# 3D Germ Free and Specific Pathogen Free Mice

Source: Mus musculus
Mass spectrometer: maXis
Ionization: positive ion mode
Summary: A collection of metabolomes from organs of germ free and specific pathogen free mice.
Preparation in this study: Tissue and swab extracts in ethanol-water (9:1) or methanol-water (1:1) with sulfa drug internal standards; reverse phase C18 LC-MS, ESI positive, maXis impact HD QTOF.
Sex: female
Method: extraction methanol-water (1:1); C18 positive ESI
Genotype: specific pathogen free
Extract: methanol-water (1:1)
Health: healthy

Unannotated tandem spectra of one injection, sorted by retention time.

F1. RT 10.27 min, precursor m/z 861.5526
527.2988, 1000
415.1736, 998
528.3048, 989
471.2347, 719
581.2416, 497
637.2943, 495
619.2904, 422
149.0608, 323
416.1807, 310
471.2900, 294
472.2415, 283
638.2885, 278
731.4029, 254
675.3552, 251

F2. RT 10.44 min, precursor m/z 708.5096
551.3257, 1000
607.3897, 862
495.2624, 478
663.4521, 435
608.3919, 288
609.3975, 262
664.4548, 243
552.3328, 205
496.2694, 190
495.3263, 161
439.2115, 153
551.4116, 153
430.2023, 123
666.4570, 123

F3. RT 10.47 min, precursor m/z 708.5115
607.3926, 1000
663.4510, 943
551.3259, 716
608.3931, 509
664.4547, 439
495.2651, 391
552.3366, 264
496.2702, 183
665.4557, 118
439.2012, 115
666.4620, 99
184.0719, 91
421.2617, 78
132.1327, 76

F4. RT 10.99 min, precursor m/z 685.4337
685.4359, 1000
493.3816, 216
265.1779, 208
431.1139, 208
179.0658, 193
376.9444, 187
400.9932, 184
525.4245, 184
158.1286, 181
407.2589, 181
200.1160, 178
233.1675, 178
546.3703, 178
345.2342, 175

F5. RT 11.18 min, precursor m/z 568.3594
568.3593, 1000
310.2561, 928
409.3225, 555
331.1117, 468
172.0833, 389
311.3105, 259
327.3362, 240
101.0114, 205
282.2794, 199
310.3120, 199
410.3240, 193
312.3130, 180
522.3655, 178
160.0438, 170

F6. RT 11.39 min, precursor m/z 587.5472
587.5434, 1000
135.0111, 131
261.1122, 131
284.9155, 131
302.2152, 123
239.1273, 121
191.0984, 115
341.2023, 113
427.1655, 113
223.1194, 111
357.0009, 109
460.3322, 109
488.0762, 106
585.4683, 106

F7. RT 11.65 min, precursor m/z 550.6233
550.6278, 1000
547.4571, 133
82.9987, 130
267.1244, 128
135.0107, 125
221.1367, 121
288.1481, 118
324.1513, 113
351.2168, 113
548.2015, 109
293.1364, 107
540.5352, 106
241.0484, 104
389.0026, 104

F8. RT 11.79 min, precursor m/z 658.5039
658.4998, 1000
546.3830, 380
187.1216, 191
140.1451, 155
655.5443, 141
249.1438, 135
415.1650, 133
255.0614, 131
454.9496, 131
350.2545, 129
344.9955, 123
455.1744, 123
594.1443, 121
298.9626, 119

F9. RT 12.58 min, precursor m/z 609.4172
609.4141, 1000
282.3173, 696
283.3149, 219
606.6750, 219
548.3613, 212
177.1031, 202
273.0542, 192
520.5781, 192
607.4706, 172
216.0735, 167
589.3506, 162
315.1538, 160
231.0811, 157
493.2187, 157

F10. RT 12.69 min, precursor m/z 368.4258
368.4219, 1000
324.3235, 169
325.3318, 159
213.1183, 136
199.0018, 121
366.2662, 121
202.0983, 119
215.1049, 119
237.1093, 119
110.1052, 113
109.1063, 111
148.0934, 111
245.1156, 107
109.0690, 106

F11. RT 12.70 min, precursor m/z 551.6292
551.6358, 1000
301.0004, 172
486.2033, 170
549.2889, 152
353.2142, 131
409.2643, 127
124.0974, 120
306.0948, 120
251.2218, 118
359.1302, 118
278.8254, 116
413.0006, 114
549.3344, 114
175.0355, 112

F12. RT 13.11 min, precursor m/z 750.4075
709.3798, 1000
710.3828, 653
711.3789, 409
712.3843, 293
226.9595, 181
710.5251, 124
217.1299, 119
326.9860, 109
252.8974, 106
123.0477, 103
107.9756, 101
352.8853, 101
711.2352, 101
454.2115, 99

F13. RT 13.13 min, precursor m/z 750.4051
709.3806, 1000
711.3763, 709
710.3842, 511
712.3752, 128
490.1507, 72
177.1136, 70
418.8983, 69
374.2287, 68
274.9251, 66
300.8894, 66
649.4514, 66
748.5357, 66
709.5387, 65
333.0412, 63

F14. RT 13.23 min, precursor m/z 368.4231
368.4222, 1000
324.3260, 539
271.1683, 255
133.0902, 252
213.1125, 250
189.1109, 243
255.1206, 198
313.1717, 161
227.0493, 157
186.9168, 148
283.2597, 146
218.0587, 143
92.0517, 132
230.1423, 130

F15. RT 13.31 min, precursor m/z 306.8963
207.1253, 1000
208.1262, 345
249.1349, 287
167.1011, 209
256.2814, 163
184.9955, 156
125.9530, 151
188.1231, 143
165.1130, 138
124.0861, 136
250.1388, 136
218.8716, 127
149.0254, 125
149.0739, 122

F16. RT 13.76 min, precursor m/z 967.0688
922.0146, 1000
923.0098, 278
738.3498, 214
230.8927, 171
734.5844, 171
798.1124, 155
585.9198, 153
691.8804, 151
275.1000, 137
710.7733, 129
150.9363, 121
133.1101, 117
763.7129, 115
770.7661, 115

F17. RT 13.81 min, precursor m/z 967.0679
922.0109, 1000
923.0121, 374
705.2776, 146
726.7663, 137
921.5337, 127
112.0532, 118
487.0883, 118
756.1726, 116
114.0971, 114
845.6290, 114
249.0019, 110
492.2964, 103
840.2271, 103
461.7788, 101
